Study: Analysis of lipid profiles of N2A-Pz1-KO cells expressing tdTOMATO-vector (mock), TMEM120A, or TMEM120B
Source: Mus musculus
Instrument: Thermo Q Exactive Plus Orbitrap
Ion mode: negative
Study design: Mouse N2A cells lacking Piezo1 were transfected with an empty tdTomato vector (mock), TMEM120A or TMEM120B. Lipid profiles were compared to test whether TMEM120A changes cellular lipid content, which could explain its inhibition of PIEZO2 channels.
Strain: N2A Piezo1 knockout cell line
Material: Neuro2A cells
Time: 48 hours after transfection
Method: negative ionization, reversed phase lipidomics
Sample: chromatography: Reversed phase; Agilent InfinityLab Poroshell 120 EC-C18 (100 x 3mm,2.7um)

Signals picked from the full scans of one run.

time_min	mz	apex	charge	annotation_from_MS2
12.67	856.5436	6.9e5	-
12.69	859.5375	4.1e6	1	PI 36:3, C45H81O13P [M-H]-
12.69	759.5682	3.5e6	1	C39H77N2O6P [M+CH3COO]-
12.69	917.5391	9.6e5	1
12.70	835.5350	1.2e7	-	PI 34:1, C43H81O13P [M-H]-
12.70	837.5442	1.5e6	-
12.70	721.5034	1.1e6	1	PG 32:0, C38H75O10P [M-H]-
12.70	564.4034	6.8e5	1
12.74	869.5578	2.4e6	1	C47H82O12P-
12.74	784.5162	9.1e5	-
12.74	838.5486	8.3e5	-
12.76	323.2954	7.0e5	-
12.79	747.5186	1.5e7	1
12.79	943.5571	2.9e6	1
12.79	799.5512	1.5e6	1	PG 38:3, C44H81O10P [M-H]-
12.79	829.5227	9.6e5	1
12.80	861.5530	4.4e7	1
12.80	762.5320	8.4e6	1
12.80	519.3476	1.6e6	1
12.80	782.4974	1.4e6	1	C40H74NNaO10P-
12.80	844.5340	9.0e5	-
12.80	666.5091	7.8e5	1
12.81	760.5157	1.3e7	1	C40H76NO10P [M-H]-
12.83	909.5518	2.5e6	1	PI 40:6, C49H83O13P [M-H]-
12.87	885.5524	6.4e7	1
12.87	967.5566	3.7e6	1
12.87	888.5613	2.1e6	-
12.87	1410.8517	9.1e5	1	C69H124N3O26-
12.88	750.5299	6.8e5	1
12.91	873.5529	1.2e6	1	PI 37:3, C46H83O13P [M-H]-
12.92	834.5304	1.0e7	-	PS 40:6, C46H78NO10P [M-H]-
12.92	808.5143	9.1e5	-
12.94	311.2955	3.4e7	1
12.94	786.5311	7.8e6	1	PS 36:2, C42H78NO10P [M-H]-
12.94	417.3200	1.0e6	1
12.94	353.3423	9.9e5	1
12.94	849.5529	8.0e5	1
12.95	911.5678	4.1e6	1	PI 40:5, C49H85O13P [M-H]-
12.95	373.3129	1.1e6	1
12.95	821.5562	1.1e6	1	C43H82O12P-
